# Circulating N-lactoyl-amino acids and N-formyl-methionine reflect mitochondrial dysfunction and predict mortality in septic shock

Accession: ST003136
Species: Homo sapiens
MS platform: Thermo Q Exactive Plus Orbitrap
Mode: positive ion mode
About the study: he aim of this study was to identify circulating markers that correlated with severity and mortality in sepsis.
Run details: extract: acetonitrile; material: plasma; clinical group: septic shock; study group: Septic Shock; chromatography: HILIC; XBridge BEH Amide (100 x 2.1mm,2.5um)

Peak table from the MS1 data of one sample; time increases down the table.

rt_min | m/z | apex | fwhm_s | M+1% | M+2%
2.20 | 570.354 | 7.7e4 | 13 | - | -
2.20 | 125.082 | 7.1e4 | 10 | - | -
2.20 | 123.047 | 6.5e4 | 8 | - | -
2.20 | 388.196 | 6.2e4 | 20 | - | -
2.20 | 480.344 | 5.8e4 | 11 | - | -
2.22 | 153.059 | 4.6e5 | 11 | - | -
2.22 | 153.057 | 2.0e5 | 11 | - | -
2.22 | 153.087 | 8.5e4 | 17 | - | -
2.24 | 154.063 | 6.6e5 | 11 | 8 | -
2.24 | 109.052 | 7.2e4 | 13 | - | -
2.26 | 112.076 | 7.2e4 | 43 | - | -
2.26 | 141.066 | 6.9e4 | 18 | - | -
2.26 | 212.111 | 6.5e4 | 11 | - | -
2.26 | 125.082 | 5.9e4 | 6 | - | -
2.26 | 566.322 | 5.7e4 | 10 | - | -
2.28 | 399.155 | 3.2e5 | 13 | 33 | -
2.28 | 123.092 | 3.0e5 | 20 | - | -
2.28 | 108.044 | 2.9e5 | 14 | - | -
2.28 | 155.053 | 2.3e5 | 13 | - | -
2.28 | 316.240 | 1.6e5 | 41 | - | -
2.28 | 127.087 | 1.6e5 | 13 | - | -
2.28 | 493.049 | 7.5e4 | 19 | - | -
2.28 | 224.066 | 7.4e4 | 13 | - | -
2.30 | 153.128 | 1.2e5 | 14 | - | -
2.30 | 485.214 | 8.5e4 | 28 | - | -
2.30 | 442.352 | 5.7e4 | 32 | - | -
2.32 | 130.086 | 1.0e6 | 16 | 8 | -
2.32 | 241.093 | 4.0e5 | 16 | 14 | -
2.32 | 182.078 | 1.2e5 | 13 | - | -
2.32 | 295.122 | 1.1e5 | 14 | - | -
2.32 | 564.153 | 8.4e4 | 45 | - | -
2.32 | 495.222 | 7.3e4 | 26 | - | -
2.32 | 877.113 | 5.8e4 | 11 | - | -
2.34 | 218.150 | 8.1e5 | 13 | 11 | -
2.34 | 450.051 | 7.7e5 | 19 | 16 | 9
2.34 | 259.176 | 6.5e5 | 13 | 11 | -
2.34 | 375.137 | 6.0e5 | 25 | - | -
2.34 | 80.049 | 5.5e5 | 62 | - | -
2.34 | 542.321 | 1.9e5 | 11 | 30 | -
2.34 | 191.022 | 1.4e5 | 11 | - | -
2.34 | 495.327 | 1.4e5 | 32 | - | -
2.34 | 178.032 | 1.3e5 | 30 | - | -
2.34 | 94.065 | 8.8e4 | 20 | - | -
2.34 | 92.049 | 8.0e4 | 13 | - | -
2.34 | 417.148 | 6.9e4 | 31 | - | -
2.34 | 496.377 | 6.8e4 | 8 | - | -
2.34 | 162.055 | 6.8e4 | 22 | - | -
2.34 | 499.348 | 6.2e4 | 31 | - | -
2.34 | 421.181 | 5.7e4 | 22 | - | -
2.36 | 518.321 | 6.6e5 | 12 | 25 | -
2.36 | 124.076 | 4.3e5 | 14 | - | -
2.36 | 338.232 | 4.1e5 | 37 | - | -
2.36 | 153.074 | 2.7e5 | 18 | - | -
2.36 | 230.084 | 1.6e5 | 13 | - | -
2.36 | 151.061 | 1.4e5 | 12 | - | -
2.36 | 534.296 | 1.2e5 | 12 | - | -
2.36 | 607.152 | 1.2e5 | 10 | - | -
2.36 | 462.267 | 1.1e5 | 30 | 36 | -
2.36 | 141.102 | 1.1e5 | 13 | - | -
2.36 | 480.278 | 9.9e4 | 44 | - | -
2.36 | 104.992 | 9.8e4 | 14 | - | -
2.36 | 376.085 | 8.2e4 | 30 | - | -
2.36 | 381.227 | 7.4e4 | 18 | - | -
2.36 | 554.393 | 6.6e4 | 11 | - | -
2.36 | 598.290 | 6.5e4 | 53 | - | -
2.36 | 496.302 | 6.4e4 | 16 | - | -
2.36 | 528.308 | 6.3e4 | 14 | - | -
2.36 | 527.296 | 5.7e4 | 17 | - | -
2.36 | 134.081 | 5.7e4 | 20 | - | -
2.38 | 482.324 | 2.5e5 | 22 | 25 | -
2.38 | 137.046 | 1.4e5 | 13 | - | -
2.38 | 148.097 | 8.3e4 | 10 | - | -
2.38 | 478.079 | 6.4e4 | 19 | - | -
2.40 | 194.081 | 1.8e5 | 18 | - | -
2.40 | 251.077 | 1.4e5 | 11 | - | -
2.40 | 274.183 | 1.0e5 | 30 | - | -
2.40 | 98.096 | 9.3e4 | 13 | - | -
2.40 | 157.097 | 7.7e4 | 11 | - | -
2.40 | 361.121 | 7.2e4 | 39 | - | -
2.40 | 176.070 | 7.1e4 | 19 | - | -
2.42 | 145.097 | 9.3e5 | 13 | 7 | -
2.42 | 502.292 | 3.3e5 | 24 | - | -
2.42 | 228.069 | 2.7e5 | 27 | - | -
2.42 | 219.037 | 2.6e5 | 15 | - | -
2.42 | 478.292 | 2.5e5 | 29 | 26 | -
2.42 | 128.071 | 2.4e5 | 16 | - | -
2.42 | 516.298 | 1.9e5 | 45 | - | -
2.42 | 480.308 | 1.8e5 | 23 | 30 | -
2.42 | 95.024 | 1.3e5 | 12 | - | -
2.42 | 468.308 | 1.3e5 | 29 | - | -
2.42 | 129.066 | 1.3e5 | 11 | - | -
2.42 | 482.360 | 1.3e5 | 23 | - | -
2.42 | 112.051 | 1.1e5 | 12 | - | -
2.42 | 167.056 | 9.1e4 | 12 | - | -
2.42 | 426.136 | 9.0e4 | 22 | - | -
2.42 | 203.150 | 6.2e4 | 15 | - | -
2.44 | 223.105 | 4.6e5 | 18 | 13 | -
2.44 | 109.032 | 1.9e5 | 7 | - | -
2.44 | 314.225 | 1.3e5 | 13 | - | -
2.44 | 155.118 | 1.1e5 | 12 | - | -
2.44 | 273.059 | 6.0e4 | 16 | - | -
2.48 | 85.028 | 1.5e5 | 15 | - | -
2.52 | 172.040 | 7.8e5 | 4 | - | -
2.52 | 141.004 | 7.6e4 | 12 | - | -
2.54 | 454.292 | 1.8e5 | 23 | - | -
2.54 | 183.053 | 1.1e5 | 10 | - | -
2.54 | 96.044 | 9.4e4 | 21 | - | -
2.54 | 230.140 | 5.8e4 | 44 | - | -
2.56 | 345.126 | 7.6e5 | 19 | 20 | 5
2.56 | 360.101 | 4.5e5 | 36 | 17 | -
2.56 | 302.232 | 3.9e5 | 36 | 19 | -
2.56 | 389.152 | 2.4e5 | 26 | 21 | -
2.56 | 85.028 | 1.8e5 | 36 | - | -
2.56 | 388.305 | 1.6e5 | 36 | - | -
2.56 | 370.204 | 6.4e4 | 30 | - | -
2.58 | 102.066 | 9.9e5 | 13 | 4 | -
2.58 | 386.290 | 3.9e5 | 37 | 25 | -
2.58 | 140.082 | 2.3e5 | 13 | - | -
2.58 | 122.081 | 1.8e5 | 80 | - | -
2.58 | 293.242 | 1.6e5 | 28 | 12 | -
2.58 | 488.277 | 9.5e4 | 19 | 26 | -
2.58 | 291.252 | 6.5e4 | 8 | - | -
2.58 | 288.204 | 5.7e4 | 29 | - | -
2.60 | 619.168 | 1.6e5 | 16 | 35 | 38
2.60 | 122.069 | 1.1e5 | 10 | - | -
2.60 | 264.084 | 7.8e4 | 38 | - | -
2.60 | 152.054 | 6.5e4 | 13 | - | -
2.60 | 248.168 | 5.6e4 | 29 | - | -
2.62 | 180.088 | 1.2e5 | 13 | - | -
2.62 | 90.037 | 1.1e5 | 15 | - | -
2.62 | 132.048 | 9.4e4 | 15 | - | -
2.62 | 208.111 | 6.8e4 | 15 | - | -
2.64 | 560.114 | 4.8e5 | 44 | 23 | -
2.64 | 336.216 | 3.8e5 | 30 | 21 | -
2.64 | 472.303 | 2.6e5 | 37 | 27 | -
2.64 | 384.274 | 2.2e5 | 46 | 25 | -
2.64 | 188.014 | 1.6e5 | 13 | - | -
2.64 | 171.087 | 1.6e5 | 13 | - | -
2.64 | 221.064 | 1.5e5 | 13 | - | -
2.64 | 330.227 | 1.4e5 | 34 | - | -
2.64 | 538.280 | 1.1e5 | 44 | 31 | -
2.64 | 108.048 | 6.0e4 | 13 | - | -
2.64 | 161.032 | 5.9e4 | 11 | - | -
2.64 | 309.121 | 5.8e4 | 18 | - | -
2.66 | 199.082 | 6.2e5 | 15 | 9 | -
2.66 | 300.217 | 3.0e5 | 27 | 20 | -
2.66 | 211.119 | 2.3e5 | 12 | 10 | -
2.66 | 201.123 | 8.7e4 | 16 | - | -
2.68 | 167.093 | 1.1e6 | 12 | 8 | -
2.68 | 271.165 | 3.7e5 | 38 | - | -
2.68 | 139.050 | 2.7e5 | 13 | 7 | -
2.68 | 293.147 | 2.1e5 | 26 | 13 | -
2.68 | 236.013 | 6.9e4 | 12 | - | -
2.68 | 382.258 | 5.7e4 | 54 | - | -
2.70 | 358.258 | 1.1e6 | 34 | 22 | -
2.70 | 356.243 | 3.4e5 | 32 | 21 | -
2.70 | 267.077 | 1.5e5 | 13 | - | -
2.70 | 113.071 | 8.6e4 | 16 | - | -
2.70 | 318.170 | 6.4e4 | 10 | - | -
2.70 | 122.024 | 5.6e4 | 13 | - | -
2.72 | 142.061 | 6.0e5 | 13 | 6 | -
2.72 | 116.071 | 2.5e5 | 16 | - | -
2.72 | 158.081 | 2.4e5 | 11 | 8 | -
2.72 | 245.095 | 2.1e5 | 15 | 16 | -
2.72 | 199.108 | 1.3e5 | 16 | - | -
2.72 | 582.096 | 5.5e4 | 33 | - | -
2.74 | 235.119 | 3.0e5 | 16 | 14 | -
2.74 | 512.335 | 7.7e4 | 31 | 31 | -
2.74 | 334.007 | 6.6e4 | 15 | - | -
2.74 | 272.168 | 6.2e4 | 36 | - | -
2.76 | 204.134 | 9.5e4 | 11 | - | -
2.78 | 146.081 | 4.5e5 | 12 | 6 | -
2.78 | 291.222 | 8.3e4 | 29 | - | -
2.78 | 310.186 | 5.6e4 | 28 | - | -
2.78 | 134.081 | 5.6e4 | 13 | - | -
2.80 | 102.055 | 2.8e5 | 12 | - | -
2.80 | 232.064 | 6.0e4 | 15 | - | -
2.83 | 207.089 | 6.0e5 | 22 | 7 | -
2.83 | 212.103 | 1.5e5 | 13 | - | -
2.83 | 265.142 | 9.1e4 | 20 | - | -
2.83 | 291.219 | 8.3e4 | 28 | - | -
2.83 | 167.074 | 8.0e4 | 14 | - | -
2.85 | 198.062 | 2.7e5 | 14 | 7 | -
2.85 | 483.116 | 2.7e5 | 18 | 25 | -
2.85 | 489.124 | 8.2e4 | 15 | 22 | -
2.87 | 467.142 | 1.2e6 | 21 | 25 | 5
2.87 | 105.066 | 1.6e5 | 11 | - | -
2.87 | 195.076 | 1.0e5 | 28 | - | -
2.87 | 180.065 | 9.8e4 | 25 | - | -
2.89 | 359.142 | 1.2e5 | 35 | 22 | -
2.91 | 533.325 | 7.0e5 | 45 | 31 | -
2.91 | 360.274 | 4.7e5 | 29 | 21 | -
2.91 | 428.132 | 3.0e5 | 21 | 22 | -
2.91 | 479.229 | 1.6e5 | 36 | 32 | -
2.91 | 143.081 | 1.4e5 | 17 | - | -
2.91 | 498.288 | 1.3e5 | 44 | - | -
2.91 | 281.113 | 1.2e5 | 22 | - | -
2.91 | 304.056 | 1.0e5 | 25 | - | -
2.91 | 87.055 | 6.3e4 | 43 | - | -
2.91 | 101.071 | 5.9e4 | 87 | - | -
2.91 | 303.095 | 5.6e4 | 20 | - | -
2.93 | 308.185 | 1.4e5 | 32 | 18 | -
2.93 | 581.239 | 1.3e5 | 34 | - | -
2.93 | 105.033 | 8.9e4 | 23 | - | -
2.93 | 100.039 | 8.0e4 | 16 | - | -
2.93 | 749.238 | 7.1e4 | 10 | 33 | -
2.95 | 194.085 | 7.2e4 | 12 | - | -
2.97 | 315.134 | 7.8e4 | 27 | - | -
2.97 | 727.256 | 7.5e4 | 12 | 39 | -
2.99 | 286.103 | 1.1e6 | 15 | 10 | -
2.99 | 308.085 | 9.9e5 | 14 | 12 | -
2.99 | 283.103 | 9.9e5 | 16 | 13 | -
2.99 | 432.310 | 8.6e5 | 49 | 28 | -
2.99 | 321.059 | 7.0e5 | 14 | 11 | 7
2.99 | 450.321 | 6.5e5 | 50 | 29 | 5
2.99 | 414.300 | 5.9e5 | 49 | 30 | 5
2.99 | 324.059 | 5.7e5 | 14 | 14 | 6
2.99 | 137.071 | 4.6e5 | 26 | - | -
2.99 | 341.156 | 4.5e5 | 15 | 13 | -
2.99 | 185.092 | 1.9e5 | 12 | - | -
2.99 | 587.181 | 1.5e5 | 11 | 37 | -
2.99 | 125.071 | 1.5e5 | 28 | - | -
2.99 | 467.348 | 1.5e5 | 50 | - | -
2.99 | 299.237 | 1.5e5 | 16 | 23 | -
2.99 | 166.072 | 1.1e5 | 12 | - | -
2.99 | 590.181 | 9.7e4 | 11 | 31 | -
2.99 | 181.053 | 9.6e4 | 14 | - | -
2.99 | 197.084 | 6.4e4 | 12 | - | -
2.99 | 554.143 | 5.8e4 | 16 | - | -
3.01 | 257.149 | 7.1e5 | 13 | 14 | -
3.01 | 112.051 | 5.0e5 | 15 | 4 | -
3.01 | 136.062 | 3.9e5 | 12 | 7 | -
3.03 | 202.180 | 1.1e6 | 9 | 12 | -
3.03 | 279.131 | 4.2e5 | 10 | 13 | -
3.05 | 218.048 | 6.8e5 | 15 | - | -
3.05 | 269.126 | 2.3e5 | 9 | 14 | -
3.05 | 246.108 | 1.3e5 | 9 | - | -
3.05 | 261.043 | 8.9e4 | 9 | - | -
3.05 | 121.065 | 8.5e4 | 14 | - | -
3.05 | 285.100 | 7.4e4 | 7 | - | -
3.05 | 295.106 | 7.2e4 | 11 | - | -
3.07 | 305.197 | 5.0e5 | 10 | 18 | -
3.07 | 239.061 | 2.6e5 | 10 | - | -
3.07 | 465.126 | 1.7e5 | 11 | 23 | -
3.07 | 104.992 | 1.2e5 | 16 | - | -
3.07 | 441.128 | 1.2e5 | 17 | - | -
3.07 | 426.321 | 7.6e4 | 11 | 31 | -
3.07 | 443.057 | 7.3e4 | 10 | - | -
3.07 | 174.102 | 7.3e4 | 9 | - | -
3.09 | 159.028 | 1.1e6 | 6 | - | -
3.09 | 175.002 | 1.9e5 | 6 | - | -
3.11 | 190.050 | 4.1e5 | 26 | 12 | -
3.11 | 181.061 | 1.3e5 | 13 | - | -
3.11 | 286.188 | 1.1e5 | 12 | - | -
3.11 | 361.121 | 1.0e5 | 6 | - | -
3.11 | 226.068 | 9.2e4 | 4 | - | -
3.11 | 374.105 | 8.2e4 | 7 | - | -
3.11 | 176.092 | 7.6e4 | 7 | - | -
3.11 | 759.286 | 7.2e4 | 26 | 38 | -
3.11 | 572.119 | 6.8e4 | 6 | - | -
3.11 | 306.170 | 6.1e4 | 10 | - | -
3.11 | 286.215 | 5.9e4 | 14 | - | -
3.11 | 219.051 | 5.9e4 | 14 | - | -
3.11 | 262.012 | 5.9e4 | 10 | - | -
3.13 | 333.246 | 3.4e5 | 19 | 10 | -
3.13 | 376.096 | 1.5e5 | 16 | - | -
3.13 | 310.085 | 1.5e5 | 24 | - | -
3.13 | 186.076 | 1.2e5 | 7 | - | -
3.13 | 248.141 | 1.2e5 | 12 | - | -
3.13 | 581.118 | 9.3e4 | 11 | - | -
3.15 | 399.162 | 3.6e5 | 6 | - | -
3.15 | 80.948 | 3.6e5 | 8 | - | -
3.15 | 456.310 | 3.4e5 | 11 | - | -
3.15 | 383.104 | 3.1e5 | 51 | - | -
3.15 | 556.203 | 2.3e5 | 14 | - | -
3.15 | 118.065 | 1.9e5 | 7 | - | -
3.15 | 146.060 | 1.8e5 | 10 | - | -
3.15 | 352.119 | 1.4e5 | 6 | - | -
3.15 | 478.197 | 1.3e5 | 13 | - | -
3.15 | 82.945 | 1.2e5 | 6 | - | -
3.15 | 285.076 | 1.2e5 | 8 | - | -
3.15 | 559.136 | 1.2e5 | 7 | - | -
3.15 | 530.103 | 1.1e5 | 5 | - | -
3.15 | 551.140 | 6.4e4 | 6 | - | -
3.17 | 158.117 | 1.1e6 | 6 | - | -
3.17 | 113.034 | 6.2e5 | 9 | - | -
3.17 | 360.202 | 5.6e5 | 7 | - | -
3.17 | 576.162 | 4.6e5 | 14 | 37 | -
3.17 | 522.142 | 9.8e4 | 7 | - | -
3.19 | 172.119 | 9.8e5 | 13 | - | -
3.19 | 152.022 | 5.5e5 | 12 | - | -
3.19 | 274.201 | 4.9e5 | 16 | - | -
3.19 | 302.196 | 4.5e5 | 14 | - | -
3.19 | 193.163 | 3.0e5 | 7 | - | -
3.19 | 177.074 | 1.2e5 | 7 | - | -
3.19 | 385.100 | 1.2e5 | 12 | - | -
3.19 | 387.137 | 8.7e4 | 6 | - | -
3.21 | 114.025 | 1.2e6 | 9 | - | -
3.21 | 227.136 | 8.3e5 | 7 | - | -
3.21 | 114.055 | 7.7e5 | 12 | - | -
3.21 | 117.073 | 1.8e5 | 14 | - | -
3.21 | 194.006 | 1.8e5 | 7 | - | -
3.21 | 547.304 | 1.4e5 | 14 | - | -
3.21 | 297.122 | 1.0e5 | 9 | - | -
3.23 | 114.048 | 1.1e6 | 10 | - | -
3.23 | 114.082 | 5.0e5 | 10 | - | -
3.23 | 114.050 | 4.5e5 | 10 | - | -
3.23 | 371.166 | 2.8e5 | 12 | - | -
3.23 | 227.010 | 1.6e5 | 9 | - | -
3.23 | 227.238 | 1.6e5 | 10 | - | -
3.23 | 356.043 | 1.1e5 | 11 | - | -
3.25 | 99.043 | 4.1e5 | 13 | - | -
3.25 | 307.065 | 3.7e5 | 7 | - | -
3.25 | 376.029 | 3.6e5 | 13 | - | -
3.25 | 155.093 | 2.1e5 | 13 | - | -
3.25 | 392.002 | 1.5e5 | 13 | - | -
3.25 | 358.208 | 1.4e5 | 14 | - | -
3.25 | 258.108 | 1.3e5 | 13 | - | -
3.25 | 303.199 | 8.6e4 | 9 | - | -
3.27 | 354.046 | 7.7e5 | 13 | - | -
3.27 | 86.071 | 4.8e5 | 9 | - | -
3.27 | 370.208 | 3.7e5 | 18 | - | -
3.27 | 285.189 | 2.3e5 | 14 | - | -
3.27 | 528.316 | 2.0e5 | 16 | - | -
3.27 | 71.048 | 1.5e5 | 12 | - | -
3.27 | 72.044 | 1.2e5 | 14 | - | -
3.27 | 506.158 | 1.1e5 | 19 | - | -
3.29 | 226.082 | 6.4e5 | 15 | 20 | -
3.29 | 331.230 | 2.4e5 | 14 | - | -
3.29 | 92.037 | 1.1e5 | 104 | - | -
3.29 | 170.092 | 9.7e4 | 9 | - | -
3.31 | 205.021 | 1.6e5 | 15 | - | -
3.31 | 484.290 | 1.2e5 | 15 | - | -
3.33 | 425.188 | 5.7e5 | 7 | - | -
3.33 | 356.192 | 4.9e5 | 9 | - | -
3.33 | 577.220 | 2.6e5 | 6 | - | -
3.33 | 104.107 | 1.9e5 | 24 | - | -
3.33 | 285.123 | 1.4e5 | 15 | - | -
3.35 | 255.145 | 7.5e5 | 8 | 15 | -
3.35 | 102.066 | 2.3e5 | 17 | - | -
3.35 | 200.074 | 1.9e5 | 6 | - | -
3.35 | 256.300 | 1.5e5 | 130 | - | -
3.35 | 356.243 | 8.6e4 | 7 | - | -
3.37 | 461.155 | 9.5e5 | 11 | 20 | -
3.37 | 180.088 | 6.9e5 | 11 | - | -
3.37 | 272.185 | 6.5e5 | 11 | - | -
3.37 | 96.044 | 5.2e5 | 7 | - | -
3.39 | 378.176 | 2.8e5 | 9 | - | -
3.39 | 269.074 | 2.8e5 | 8 | 15 | -
3.39 | 375.137 | 2.2e5 | 12 | - | -
3.39 | 296.214 | 1.0e5 | 5 | - | -
3.39 | 479.228 | 5.8e4 | 14 | - | -
3.41 | 291.235 | 9.4e5 | 5 | - | -
3.41 | 310.201 | 7.8e5 | 6 | - | -
3.41 | 288.217 | 7.6e5 | 5 | - | -
3.41 | 151.061 | 2.7e5 | 4 | - | -
3.41 | 154.061 | 1.6e5 | 5 | - | -
3.41 | 190.050 | 8.8e4 | 10 | - | -
3.43 | 211.071 | 5.4e5 | 10 | 11 | -
3.43 | 299.237 | 2.5e5 | 9 | - | -
3.43 | 426.321 | 8.9e4 | 9 | - | -
3.43 | 273.189 | 8.3e4 | 10 | - | -
3.43 | 200.139 | 8.1e4 | 8 | - | -
3.43 | 210.133 | 6.5e4 | 7 | - | -
3.43 | 233.128 | 6.4e4 | 10 | - | -
3.45 | 229.082 | 1.1e6 | 10 | 11 | -
3.45 | 100.112 | 6.7e5 | 7 | - | -
3.45 | 133.049 | 6.1e5 | 10 | - | -
3.45 | 181.060 | 5.6e5 | 10 | - | -
3.45 | 156.077 | 4.7e5 | 10 | - | -
3.45 | 157.061 | 4.3e5 | 11 | - | -
3.45 | 194.117 | 3.7e5 | 20 | - | -
3.45 | 97.028 | 3.4e5 | 11 | - | -
3.45 | 111.055 | 2.3e5 | 11 | - | -
3.45 | 585.270 | 1.5e5 | 8 | 46 | -
3.45 | 351.066 | 1.1e5 | 10 | - | -
3.45 | 164.092 | 1.0e5 | 10 | - | -
3.45 | 318.227 | 1.0e5 | 12 | - | -
3.45 | 248.128 | 9.9e4 | 8 | - | -
3.45 | 317.247 | 9.0e4 | 6 | - | -
3.45 | 174.149 | 6.9e4 | 7 | - | -
3.45 | 514.337 | 6.7e4 | 6 | - | -
3.45 | 529.320 | 6.6e4 | 7 | - | -
3.45 | 261.144 | 6.5e4 | 5 | - | -
3.45 | 254.117 | 6.4e4 | 7 | - | -
3.47 | 259.092 | 8.6e5 | 10 | 12 | -
3.47 | 176.128 | 3.7e5 | 5 | - | -
3.47 | 125.163 | 3.6e5 | 5 | - | -
3.47 | 201.087 | 3.5e5 | 8 | - | -
3.47 | 122.023 | 3.1e5 | 10 | - | -
3.47 | 159.051 | 2.3e5 | 8 | - | -
3.47 | 169.061 | 1.4e5 | 11 | - | -
3.47 | 278.069 | 1.3e5 | 11 | - | -
3.47 | 146.081 | 1.1e5 | 12 | - | -
3.47 | 179.147 | 1.0e5 | 5 | - | -
3.47 | 127.098 | 8.3e4 | 6 | - | -
3.47 | 554.143 | 8.1e4 | 11 | - | -
3.47 | 334.092 | 6.8e4 | 17 | - | -
3.47 | 128.143 | 6.4e4 | 5 | - | -
3.47 | 105.090 | 5.9e4 | 22 | - | -
